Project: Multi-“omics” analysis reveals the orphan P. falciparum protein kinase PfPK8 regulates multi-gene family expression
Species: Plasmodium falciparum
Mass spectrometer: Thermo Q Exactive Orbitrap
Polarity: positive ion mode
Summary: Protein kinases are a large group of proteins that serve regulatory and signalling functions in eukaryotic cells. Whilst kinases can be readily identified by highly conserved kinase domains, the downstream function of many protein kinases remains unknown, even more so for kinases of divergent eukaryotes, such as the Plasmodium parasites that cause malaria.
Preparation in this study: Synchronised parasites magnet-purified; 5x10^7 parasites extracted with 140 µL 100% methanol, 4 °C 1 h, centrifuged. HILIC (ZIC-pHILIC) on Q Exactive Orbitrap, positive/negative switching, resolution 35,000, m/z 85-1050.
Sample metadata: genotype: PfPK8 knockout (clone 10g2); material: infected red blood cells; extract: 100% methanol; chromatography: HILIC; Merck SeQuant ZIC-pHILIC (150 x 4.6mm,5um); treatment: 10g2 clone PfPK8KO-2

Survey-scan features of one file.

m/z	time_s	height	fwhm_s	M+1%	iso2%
340.216	28	3.3e5	18	-	-
100.112	40	1.3e5	11	-	-
340.303	60	2.8e5	10	-	-
340.225	60	2.6e5	42	-	-
340.304	72	3.6e5	25	43	-
453.411	76	1.8e5	20	22	-
100.112	111	1.5e5	9	-	-
340.224	112	2.3e5	6	-	-
100.076	120	8.1e5	123	-	-
340.224	120	3.1e5	25	37	-
340.303	121	3.8e5	18	-	-
130.966	126	3.9e5	11	-	-
146.081	126	3.0e5	146	-	-
331.755	126	2.7e5	181	-	-
130.050	126	2.3e5	123	-	-
132.965	126	2.1e5	10	-	-
113.060	126	1.8e5	12	-	-
190.107	126	1.6e5	183	-	-
143.070	126	1.4e5	42	-	-
161.081	126	1.4e5	22	-	-
213.112	126	1.3e5	142	-	-
239.127	126	1.3e5	12	-	-
196.133	126	1.2e5	24	-	-
340.216	127	3.6e5	8	-	-
276.728	131	1.1e6	212	-	-
100.112	132	1.3e5	32	-	-
340.315	135	2.3e5	21	-	-
340.202	140	1.9e5	18	-	-
340.303	150	3.3e5	37	-	-
340.204	150	1.9e5	20	-	-
100.112	153	1.2e5	31	-	-
340.225	170	2.7e5	15	-	-
453.290	170	1.2e5	15	-	-
340.315	177	1.9e5	7	-	-
173.080	180	1.1e5	175	-	-
343.306	189	1.4e5	27	-	-
101.071	190	3.6e5	150	-	-
193.095	190	1.5e5	114	-	-
340.216	191	3.9e5	10	-	-
340.303	193	3.3e5	24	-	-
127.075	194	1.2e5	49	-	-
100.076	196	7.4e5	60	-	-
340.203	197	1.6e5	19	43	-
100.112	197	1.1e5	13	-	-
340.225	201	2.9e5	31	-	-
453.411	202	1.4e5	39	-	-
340.805	202	1.4e5	26	-	-
132.965	205	1.6e5	4	-	-
270.727	205	1.5e5	35	-	-
212.112	205	1.4e5	7	-	-
1018.800	210	1.7e5	6	-	-
100.112	210	1.4e5	13	-	-
815.699	210	1.2e5	32	56	-
976.757	211	1.9e5	5	51	-
133.086	211	1.7e5	26	-	-
85.172	212	4.6e5	5	-	-
85.284	212	2.6e5	6	-	-
88.174	212	2.5e5	7	-	-
87.615	213	3.9e5	5	-	-
1019.801	213	1.2e5	8	-	-
87.391	214	1.4e5	4	-	-
766.703	215	2.4e5	7	-	-
88.060	216	1.8e5	10	-	-
721.500	217	3.4e5	7	-	-
590.522	217	2.7e5	9	-	-
628.537	218	4.3e5	10	-	-
587.502	218	2.9e5	6	-	-
90.730	218	2.2e5	9	-	-
86.172	218	1.4e5	11	-	-
797.531	219	9.5e5	13	61	-
745.500	219	9.2e5	12	49	-
88.175	219	9.0e5	12	-	-
549.486	219	9.0e5	17	36	-
597.486	219	7.9e5	14	52	-
591.533	219	7.2e5	18	-	-
87.951	219	6.8e5	15	-	-
804.571	219	5.8e5	6	-	-
87.727	219	5.3e5	12	-	-
90.506	219	4.9e5	8	-	-
85.060	219	4.6e5	12	-	-
795.515	219	3.7e5	8	79	-
803.560	219	3.4e5	10	-	-
623.502	219	2.8e5	14	60	-
90.618	219	2.6e5	7	-	-
1024.759	219	2.4e5	7	-	-
825.562	219	2.3e5	7	-	-
191.637	219	2.3e5	8	-	-
827.565	219	1.3e5	5	-	-
625.517	219	1.3e6	14	51	-
769.498	219	4.8e5	12	58	-
88.287	219	4.3e5	17	-	-
828.572	219	3.9e5	9	63	-
735.513	219	2.8e5	8	-	-
774.532	220	1.3e6	16	-	-
87.616	220	1.2e6	15	-	-
85.284	220	9.4e5	13	-	-
843.593	220	9.4e5	15	50	-
800.544	220	5.6e5	16	53	-
766.406	220	3.6e5	5	-	-
792.416	220	3.2e5	5	-	-
90.393	220	2.6e5	9	-	-
85.396	220	2.5e5	7	-	-
580.529	220	2.3e5	10	-	-
577.471	220	1.5e5	5	-	-
781.578	221	1.0e6	17	-	-
627.531	221	8.9e5	15	-	-
563.502	221	6.6e5	14	45	-
834.526	221	4.7e5	11	-	-
87.391	221	4.6e5	10	-	-
823.548	221	2.7e5	4	-	-
629.547	221	2.6e5	7	-	-
93.173	221	1.5e5	10	-	-
802.560	222	6.4e5	15	-	-
736.512	222	5.2e5	8	45	-
1001.758	222	3.3e5	10	-	-
976.754	222	2.8e5	5	-	-
589.517	223	6.8e5	11	-	-
1027.774	223	4.1e5	10	-	-
861.547	223	3.1e5	8	-	-
92.689	223	1.4e5	8	-	-
1028.788	224	1.3e6	13	-	-
1056.815	224	8.4e5	11	55	-
930.605	224	7.8e5	14	-	-
90.282	224	6.1e5	13	-	-
1053.789	224	3.4e5	5	-	-
592.538	224	3.2e5	9	-	-
90.058	224	1.7e5	11	-	-
808.510	225	6.9e5	10	74	-
799.543	225	4.9e5	15	-	-
835.530	225	4.5e5	9	-	-
1059.836	225	3.6e5	9	52	-
928.589	225	1.8e5	5	-	-
92.949	225	1.7e5	7	-	-
579.525	226	9.8e5	17	-	-
895.187	226	8.4e5	9	81	-
876.558	226	6.3e5	11	67	-
697.541	226	5.3e5	15	-	-
758.496	226	4.9e5	8	-	-
850.544	226	4.1e5	5	-	-
92.801	226	3.9e5	5	-	-
617.159	226	1.8e5	5	-	-
88.399	226	1.5e5	14	-	-
848.275	227	1.3e6	13	84	107
1194.817	227	1.3e6	13	78	38
1032.818	227	1.3e6	10	56	-
904.589	227	1.1e6	15	67	-
1031.806	227	1.1e6	12	-	-
986.255	227	1.0e6	14	-	-
1002.770	227	1.0e6	13	68	-
852.558	227	9.7e5	10	50	-
902.575	227	8.3e5	11	52	-
894.186	227	8.2e5	9	-	-
924.279	227	8.1e5	12	85	73
1026.770	227	6.9e5	9	-	-
716.229	227	6.5e5	7	-	-
970.202	227	6.2e5	12	61	-
969.204	227	5.5e5	9	-	-
999.293	227	5.3e5	13	87	-
1000.755	227	5.1e5	7	-	-
92.691	227	4.6e5	9	-	-
179.106	227	4.3e5	4	-	-
782.495	227	3.8e5	10	-	-
651.534	227	3.3e5	12	-	-
749.145	227	3.1e5	10	-	-
631.512	227	2.1e5	5	-	-
868.588	227	1.9e5	4	-	-
702.228	228	1.3e6	14	56	38
777.246	228	1.2e6	10	-	-
820.165	228	1.1e6	12	62	71
922.288	228	8.6e5	11	-	-
1029.789	228	7.2e5	8	-	-
1058.830	228	6.9e5	10	-	-
852.256	228	6.4e5	9	58	-
778.235	228	6.3e5	6	-	-
790.248	228	5.2e5	8	80	-
1210.807	228	5.0e5	8	93	-
826.552	228	4.5e5	7	-	-
648.555	228	4.5e5	14	-	-
1052.785	228	4.4e5	11	-	-
630.198	228	4.3e5	6	-	-
690.506	228	4.0e5	6	-	-
734.496	228	2.6e5	11	-	-
746.148	229	1.1e6	12	77	-
642.210	229	7.8e5	7	-	-
622.541	229	7.4e5	9	-	-
606.507	229	7.3e5	14	-	-
865.577	229	6.7e5	16	69	-
595.137	229	4.8e5	5	-	-
744.203	229	3.6e5	6	-	-
855.577	229	1.0e6	17	29	-
1054.799	229	5.7e5	9	-	-
674.126	229	5.5e5	5	-	-
895.754	229	5.5e5	5	-	-
558.509	229	4.8e5	8	-	-
356.070	229	4.1e5	10	-	-
1208.310	229	3.8e5	10	-	-
619.527	229	1.9e5	6	-	-
628.212	230	1.2e6	12	-	-
923.289	230	7.3e5	11	-	-
615.568	230	6.0e5	11	-	-
445.120	230	5.9e5	8	-	-
623.546	230	5.0e5	5	-	-
322.078	230	4.7e5	5	-	-
848.768	230	4.2e5	5	-	-
281.052	231	1.2e6	11	-	-
630.508	231	1.1e6	8	-	-
656.525	231	1.0e6	13	46	-
596.526	231	9.8e5	10	-	-
648.628	231	9.7e5	10	-	-
87.400	231	9.0e5	4	-	-
337.274	231	8.8e5	10	-	-
582.508	231	8.5e5	14	51	-
998.292	231	7.8e5	8	-	-
968.205	231	7.0e5	10	-	-
748.146	231	6.3e5	9	-	-
523.116	231	5.9e5	10	-	-
643.210	231	5.8e5	14	-	-
522.118	231	5.4e5	10	-	-
900.795	231	5.4e5	8	-	-
595.526	231	3.6e5	9	-	-
650.573	231	2.4e5	5	-	-
580.491	231	2.0e5	8	-	-
355.069	232	1.2e6	18	-	-
568.192	232	1.0e6	11	57	-
896.767	232	9.6e5	10	79	-
898.783	232	7.5e5	7	32	-
672.129	232	7.4e5	8	-	-
132.102	232	6.4e5	5	-	-
673.131	232	5.8e5	10	-	-
620.526	232	5.4e5	8	-	-
997.305	232	5.3e5	7	-	-
682.537	232	5.2e5	7	-	-
654.560	232	2.1e5	11	-	-
681.477	233	1.3e6	11	-	-
626.174	233	1.2e6	14	53	-
1055.295	233	1.1e6	10	-	-
776.244	233	1.0e6	5	-	-
299.258	233	8.7e5	7	-	-
870.753	233	7.9e5	11	64	-
552.159	233	7.8e5	9	50	-
894.752	233	6.7e5	5	-	-
598.110	233	6.4e5	8	-	-
670.186	233	5.6e5	12	-	-
996.306	233	4.5e5	7	-	-
646.613	233	3.1e5	9	-	-
248.058	233	2.8e5	12	-	-
311.258	233	2.3e5	7	-	-
371.101	234	1.3e6	16	-	-
1205.316	234	1.2e6	10	-	-
513.319	234	1.2e6	9	-	-
872.767	234	1.1e6	13	62	-
874.782	234	1.0e6	5	-	-
1204.322	234	9.1e5	14	-	-
372.102	234	7.0e5	9	-	-
538.519	234	6.9e5	8	-	-
237.080	234	4.1e5	9	-	-
823.601	234	3.9e5	5	-	-
649.631	234	2.8e5	11	-	-
610.235	234	2.6e5	10	-	-
87.511	235	1.1e6	5	-	-
429.088	235	8.1e5	11	-	-
1128.313	235	7.0e5	8	-	-
87.063	235	6.6e5	5	-	-
86.066	235	5.7e5	10	-	-
876.798	235	3.1e5	7	-	-
87.735	236	1.0e6	5	-	-
485.287	236	8.0e5	5	-	-
89.954	236	7.2e5	8	-	-
1207.311	236	6.6e5	15	-	-
846.756	236	5.9e5	5	-	-
86.727	236	5.6e5	5	-	-
463.130	236	3.0e5	12	-	-
1054.295	237	1.1e6	19	-	-
778.537	237	1.0e6	16	-	-
360.275	237	6.9e5	8	-	-
502.315	237	3.6e5	15	-	-
764.528	238	1.3e6	6	-	-
87.287	238	1.1e6	7	-	-
804.553	238	8.8e5	5	-	-
271.227	238	8.5e5	4	-	-
494.172	238	8.2e5	18	-	-
374.290	238	2.8e5	8	-	-
798.596	239	1.0e6	6	-	-
287.222	239	7.4e5	6	-	-
301.237	239	3.6e5	9	-	-
341.262	240	1.2e6	8	-	-
1129.314	240	1.1e6	4	-	-
1206.312	240	1.1e6	12	-	-
758.715	240	1.0e6	6	-	-
87.063	240	9.9e5	16	-	-
739.511	240	9.0e5	11	-	-
149.023	240	7.7e5	7	-	-
86.728	240	7.4e5	8	-	-
299.062	240	7.1e5	11	-	-
89.618	240	3.6e5	13	-	-
92.957	240	3.1e5	11	-	-
389.111	240	4.4e5	15	-	-
189.640	240	3.3e5	12	-	-
89.954	241	7.6e5	9	-	-
189.892	241	4.2e5	5	-	-
756.625	242	4.8e5	13	-	-
448.099	242	3.7e5	16	-	-
318.227	244	1.2e6	6	-	-
346.259	244	9.4e5	12	-	-
759.644	244	6.2e5	11	-	-
215.175	244	5.5e5	17	-	-
273.206	244	4.3e5	13	-	-
90.066	245	7.2e5	21	-	-
820.584	245	4.6e5	7	-	-
85.842	245	3.2e5	20	-	-
86.066	246	1.1e6	9	-	-
259.190	246	8.1e5	12	-	-
788.462	247	4.0e5	5	-	-
87.846	247	3.9e5	22	-	-
691.509	248	1.0e6	11	-	-
184.074	248	7.1e5	18	-	-
190.269	248	3.7e5	30	-	-
245.174	249	1.2e6	5	-	-
304.211	249	1.0e6	10	-	-
752.560	249	8.5e5	17	-	-
735.504	249	4.5e5	12	-	-
128.070	249	3.9e5	9	-	-
189.891	250	2.7e5	5	-	-
814.624	250	1.2e6	35	-	-
193.600	250	3.0e5	15	-	-
671.622	251	1.2e6	6	-	-
290.196	251	1.0e6	7	-	-
119.085	251	4.4e5	16	-	-
231.159	252	1.2e6	9	-	-
637.561	252	1.1e6	7	-	-
800.614	252	9.1e5	11	-	-
400.305	252	4.1e5	12	-	-
627.799	253	1.3e6	5	-	-
708.543	253	1.1e6	5	-	-
1175.793	253	7.7e5	10	-	-
693.525	253	7.1e5	5	-	-
624.122	254	8.8e5	7	-	-
715.004	254	6.9e5	6	-	-
619.194	255	1.1e6	5	-	-
86.952	255	1.0e6	16	-	-
298.274	255	9.6e5	7	-	-
816.704	255	8.7e5	6	-	-
668.707	255	6.5e5	4	-	-
732.621	255	4.2e5	7	-	-
621.837	256	1.1e6	7	-	-
1174.786	256	9.4e5	18	-	-
614.592	256	6.6e5	8	-	-
184.067	256	4.2e5	28	-	-
243.170	256	3.9e5	9	-	-
645.709	257	1.3e6	6	-	-
651.300	257	1.1e6	6	-	-
1055.296	257	7.4e5	23	-	-
624.397	257	7.2e5	16	-	-
631.955	258	1.3e6	9	-	-
763.483	258	1.2e6	8	-	-
741.464	258	1.1e6	23	-	-
276.180	258	8.9e5	15	-	-
601.334	258	6.9e5	7	-	-
656.081	259	1.2e6	17	-	-
710.115	259	1.2e6	7	-	-
616.947	259	1.2e6	5	-	-
626.953	259	1.1e6	18	-	-
667.622	259	9.9e5	7	-	-
720.008	259	9.2e5	6	-	-
780.486	259	8.6e5	7	-	-
122.096	259	4.5e5	11	-	-
1054.297	259	3.8e5	6	-	-
724.677	260	9.5e5	9	-	-
709.891	260	8.7e5	11	-	-
392.287	260	7.5e5	13	-	-
636.957	260	7.3e5	8	-	-
708.442	260	6.6e5	8	-	-
631.622	261	1.3e6	13	-	-
714.198	261	1.3e6	9	-	-
617.058	261	1.2e6	10	-	-
736.210	261	1.2e6	11	-	-
341.305	261	1.1e6	15	-	-
693.635	261	1.1e6	5	-	-
710.336	261	9.4e5	12	-	-
714.782	261	7.7e5	13	-	-
614.289	261	7.1e5	5	-	-
644.317	262	1.3e6	7	-	-
752.470	262	1.3e6	8	-	-
731.604	262	1.3e6	6	-	-
664.420	262	1.2e6	11	-	-
628.490	262	1.0e6	5	-	-
705.333	262	9.8e5	8	-	-
649.407	262	9.3e5	11	-	-
681.516	262	3.7e5	9	-	-
614.390	262	1.3e6	12	67	-
729.792	262	1.2e6	8	-	-
713.949	262	1.2e6	5	-	-
650.114	262	1.0e6	5	-	-
605.485	262	8.9e5	5	-	-
471.373	262	6.2e5	10	-	-
695.662	263	1.2e6	9	-	-
680.929	263	1.2e6	10	-	-
685.988	263	1.0e6	16	-	-
675.646	264	1.4e6	11	158	-
671.427	264	1.3e6	8	116	-
